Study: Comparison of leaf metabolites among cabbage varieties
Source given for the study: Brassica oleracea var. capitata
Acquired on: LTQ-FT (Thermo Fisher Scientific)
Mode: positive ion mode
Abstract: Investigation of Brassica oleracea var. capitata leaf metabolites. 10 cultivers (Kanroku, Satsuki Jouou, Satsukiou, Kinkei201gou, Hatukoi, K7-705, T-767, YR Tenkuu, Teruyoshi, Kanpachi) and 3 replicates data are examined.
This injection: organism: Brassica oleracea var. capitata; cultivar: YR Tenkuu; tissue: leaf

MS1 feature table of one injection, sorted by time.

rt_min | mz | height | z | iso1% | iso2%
37.96 | 726.345 | 1.0e4 | - | - | -
37.99 | 607.265 | 2.6e4 | - | - | -
37.99 | 315.093 | 1.5e4 | - | - | -
38.02 | 1119.767 | 8.2e3 | - | - | -
38.05 | 309.997 | 1.8e4 | - | - | -
38.05 | 377.046 | 1.3e4 | - | - | -
38.09 | 727.328 | 9.5e3 | - | - | -
38.12 | 679.389 | 2.7e4 | - | - | -
38.12 | 696.416 | 2.1e4 | - | - | -
38.12 | 1124.754 | 6.4e3 | - | - | -
38.25 | 1101.766 | 6.9e3 | - | - | -
38.31 | 610.305 | 1.1e4 | - | - | -
38.31 | 469.339 | 1.1e4 | - | - | -
38.31 | 266.228 | 7.2e3 | - | - | -
38.31 | 811.877 | 6.3e3 | - | - | -
38.34 | 541.281 | 2.7e4 | - | - | -
38.34 | 641.270 | 1.7e4 | - | - | -
38.38 | 628.194 | 1.3e4 | - | - | -
38.38 | 540.622 | 9.4e3 | - | - | -
38.38 | 1139.569 | 6.5e3 | - | - | -
38.41 | 611.277 | 7.7e3 | - | - | -
38.44 | 249.206 | 2.4e4 | - | - | -
38.44 | 223.520 | 1.0e4 | - | - | -
38.44 | 611.262 | 9.3e3 | - | - | -
38.44 | 391.284 | 8.4e3 | - | - | -
38.44 | 378.017 | 8.1e3 | - | - | -
38.44 | 378.074 | 6.9e3 | - | - | -
38.47 | 1118.764 | 1.1e4 | - | - | -
38.50 | 811.401 | 2.4e4 | - | - | -
38.53 | 377.047 | 1.1e4 | - | - | -
38.53 | 381.026 | 5.9e3 | - | - | -
38.57 | 1104.704 | 1.6e4 | - | - | -
38.57 | 383.367 | 1.0e4 | - | - | -
38.60 | 1124.722 | 1.2e4 | - | - | -
38.66 | 308.000 | 2.1e4 | - | - | -
38.66 | 726.376 | 9.4e3 | - | - | -
38.76 | 470.357 | 2.8e4 | - | - | -
38.79 | 811.903 | 1.3e4 | - | - | -
38.79 | 1101.768 | 9.2e3 | - | - | -
38.79 | 811.440 | 7.4e3 | - | - | -
38.79 | 609.316 | 6.8e3 | - | - | -
38.83 | 612.289 | 9.3e3 | - | - | -
38.83 | 478.278 | 8.9e3 | - | - | -
38.83 | 1118.763 | 8.6e3 | - | - | -
38.83 | 726.390 | 6.1e3 | - | - | -
38.86 | 451.282 | 1.5e4 | - | - | -
38.86 | 198.185 | 7.7e3 | - | - | -
38.89 | 315.093 | 1.5e4 | - | - | -
38.89 | 810.453 | 1.1e4 | - | - | -
38.92 | 376.287 | 1.0e4 | - | - | -
38.95 | 389.111 | 1.5e4 | - | - | -
38.95 | 224.185 | 1.1e4 | - | - | -
38.99 | 345.282 | 9.1e3 | - | - | -
39.02 | 235.165 | 9.0e3 | - | - | -
39.02 | 1119.765 | 6.9e3 | - | - | -
39.08 | 605.381 | 1.1e4 | - | - | -
39.08 | 1123.749 | 9.2e3 | - | - | -
39.15 | 235.173 | 1.0e4 | - | - | -
39.15 | 469.340 | 7.0e3 | - | - | -
39.18 | 382.029 | 2.4e4 | - | - | -
39.18 | 308.000 | 2.2e4 | - | - | -
39.18 | 378.017 | 7.1e3 | - | - | -
39.18 | 223.521 | 6.8e3 | - | - | -
39.21 | 540.622 | 9.1e3 | - | - | -
39.24 | 327.271 | 1.4e4 | - | - | -
39.24 | 628.194 | 1.2e4 | - | - | -
39.24 | 235.185 | 9.2e3 | - | - | -
39.27 | 551.351 | 3.2e4 | - | - | -
39.27 | 1218.776 | 9.8e3 | - | - | -
39.27 | 311.995 | 8.4e3 | - | - | -
39.30 | 343.266 | 1.3e4 | - | - | -
39.30 | 657.264 | 9.2e3 | - | - | -
39.30 | 376.021 | 6.9e3 | - | - | -
39.33 | 812.419 | 1.4e4 | - | - | -
39.37 | 609.236 | 1.0e4 | - | - | -
39.43 | 811.401 | 2.4e4 | - | - | -
39.43 | 315.093 | 1.6e4 | - | - | -
39.43 | 493.117 | 1.4e4 | - | - | -
39.43 | 1119.766 | 8.7e3 | - | - | -
39.43 | 198.185 | 7.5e3 | - | - | -
39.46 | 266.227 | 8.1e3 | - | - | -
39.46 | 727.348 | 6.9e3 | - | - | -
39.49 | 308.000 | 2.3e4 | - | - | -
39.49 | 309.997 | 2.2e4 | - | - | -
39.49 | 478.278 | 1.6e4 | - | - | -
39.49 | 541.273 | 1.1e4 | - | - | -
39.52 | 810.955 | 1.2e4 | - | - | -
39.56 | 470.356 | 2.7e4 | - | - | -
39.56 | 610.274 | 2.0e4 | - | - | -
39.56 | 612.288 | 1.3e4 | - | - | -
39.56 | 541.614 | 1.1e4 | - | - | -
39.62 | 338.341 | 1.7e4 | - | - | -
39.62 | 495.113 | 1.3e4 | - | - | -
39.65 | 249.206 | 2.0e4 | - | - | -
39.65 | 1124.753 | 8.6e3 | - | - | -
39.68 | 609.236 | 7.4e3 | - | - | -
39.72 | 378.045 | 2.5e4 | 1 | 37 | 64
39.75 | 863.491 | 1.3e4 | - | - | -
39.75 | 545.943 | 1.2e4 | - | - | -
39.75 | 377.046 | 8.4e3 | - | - | -
39.78 | 541.281 | 3.7e4 | - | - | -
39.81 | 493.117 | 1.2e4 | - | - | -
39.81 | 288.253 | 1.0e4 | - | - | -
39.81 | 640.287 | 7.2e3 | - | - | -
39.81 | 469.361 | 6.4e3 | - | - | -
39.81 | 611.262 | 6.2e3 | - | - | -
39.84 | 249.206 | 1.8e4 | - | - | -
39.84 | 811.877 | 1.1e4 | - | - | -
39.84 | 223.524 | 7.9e3 | - | - | -
39.87 | 382.029 | 2.9e4 | - | - | -
39.87 | 235.165 | 6.0e3 | - | - | -
39.90 | 389.111 | 1.3e4 | - | - | -
39.90 | 612.208 | 1.2e4 | - | - | -
39.93 | 1104.705 | 1.0e4 | - | - | -
39.93 | 376.022 | 8.9e3 | - | - | -
39.97 | 610.273 | 1.9e4 | - | - | -
39.97 | 612.289 | 1.1e4 | - | - | -
40.03 | 605.380 | 9.5e3 | - | - | -
40.03 | 1119.766 | 7.2e3 | - | - | -
40.06 | 249.206 | 1.9e4 | - | - | -
40.06 | 345.282 | 1.1e4 | - | - | -
40.06 | 1125.606 | 6.2e3 | - | - | -
40.09 | 727.329 | 1.3e4 | - | - | -
40.09 | 380.043 | 8.7e3 | - | - | -
40.09 | 726.390 | 7.2e3 | - | - | -
40.12 | 338.341 | 3.6e4 | - | - | -
40.12 | 811.904 | 1.8e4 | - | - | -
40.12 | 339.345 | 1.4e4 | - | - | -
40.15 | 726.377 | 1.0e4 | - | - | -
40.18 | 463.130 | 1.6e4 | - | - | -
40.18 | 710.475 | 8.9e3 | - | - | -
40.18 | 382.038 | 5.6e3 | - | - | -
40.25 | 308.000 | 2.3e4 | - | - | -
40.25 | 469.339 | 9.4e3 | - | - | -
40.25 | 469.347 | 7.9e3 | - | - | -
40.28 | 449.266 | 2.3e4 | - | - | -
40.31 | 249.206 | 1.5e4 | - | - | -
40.31 | 1119.649 | 1.5e4 | - | - | -
40.34 | 811.919 | 3.4e4 | - | - | -
40.38 | 308.000 | 2.0e4 | - | - | -
40.38 | 694.452 | 1.3e4 | - | - | -
40.38 | 315.092 | 1.2e4 | - | - | -
40.38 | 1139.567 | 7.1e3 | - | - | -
40.41 | 610.273 | 1.7e4 | - | - | -
40.41 | 545.943 | 1.2e4 | - | - | -
40.41 | 1118.764 | 8.2e3 | - | - | -
40.44 | 416.212 | 2.6e4 | - | - | -
40.44 | 343.266 | 1.2e4 | - | - | -
40.44 | 540.622 | 8.0e3 | - | - | -
40.47 | 599.409 | 3.0e4 | - | - | -
40.47 | 380.037 | 2.0e4 | - | - | -
40.47 | 378.018 | 8.3e3 | - | - | -
40.47 | 341.250 | 6.9e3 | - | - | -
40.50 | 446.253 | 3.8e4 | - | - | -
40.50 | 376.305 | 1.9e4 | - | - | -
40.50 | 1495.793 | 1.8e4 | - | - | -
40.50 | 532.282 | 1.5e4 | - | - | -
40.53 | 432.243 | 3.4e4 | - | - | -
40.53 | 253.086 | 2.9e4 | - | - | -
40.53 | 1018.018 | 2.7e4 | - | - | -
40.53 | 299.149 | 2.6e4 | - | - | -
40.53 | 794.236 | 2.2e4 | - | - | -
40.53 | 437.193 | 1.9e4 | - | - | -
40.53 | 846.395 | 1.6e4 | - | - | -
40.53 | 790.202 | 1.6e4 | - | - | -
40.53 | 792.199 | 1.5e4 | - | - | -
40.53 | 611.264 | 8.3e3 | - | - | -
40.55 | 867.372 | 2.7e4 | - | - | -
40.55 | 309.997 | 1.7e4 | - | - | -
40.55 | 460.269 | 1.5e4 | - | - | -
40.55 | 249.206 | 1.4e4 | - | - | -
40.55 | 790.226 | 1.3e4 | - | - | -
40.55 | 1120.654 | 6.8e3 | - | - | -
40.55 | 379.047 | 6.6e3 | - | - | -
40.61 | 308.000 | 2.2e4 | - | - | -
40.61 | 284.333 | 1.7e4 | - | - | -
40.64 | 284.325 | 3.2e4 | - | - | -
40.64 | 339.344 | 1.7e4 | - | - | -
40.64 | 515.321 | 1.1e4 | - | - | -
40.67 | 253.086 | 2.7e4 | - | - | -
40.67 | 338.334 | 8.8e3 | - | - | -
40.70 | 382.029 | 2.9e4 | - | - | -
40.70 | 308.000 | 2.5e4 | - | - | -
40.70 | 541.615 | 1.4e4 | - | - | -
40.70 | 1124.753 | 1.3e4 | - | - | -
40.70 | 811.440 | 8.6e3 | - | - | -
40.73 | 811.878 | 7.4e3 | - | - | -
40.76 | 249.206 | 1.5e4 | - | - | -
40.76 | 235.185 | 9.4e3 | - | - | -
40.79 | 223.529 | 1.0e4 | - | - | -
40.79 | 1125.602 | 9.0e3 | - | - | -
40.82 | 235.166 | 7.5e3 | - | - | -
40.82 | 726.391 | 7.3e3 | - | - | -
40.82 | 224.186 | 7.3e3 | - | - | -
40.82 | 551.329 | 6.5e3 | - | - | -
40.85 | 308.000 | 2.0e4 | - | - | -
40.85 | 327.271 | 1.1e4 | - | - | -
40.92 | 1104.704 | 1.2e4 | - | - | -
40.92 | 537.149 | 1.1e4 | - | - | -
40.92 | 381.030 | 1.0e4 | - | - | -
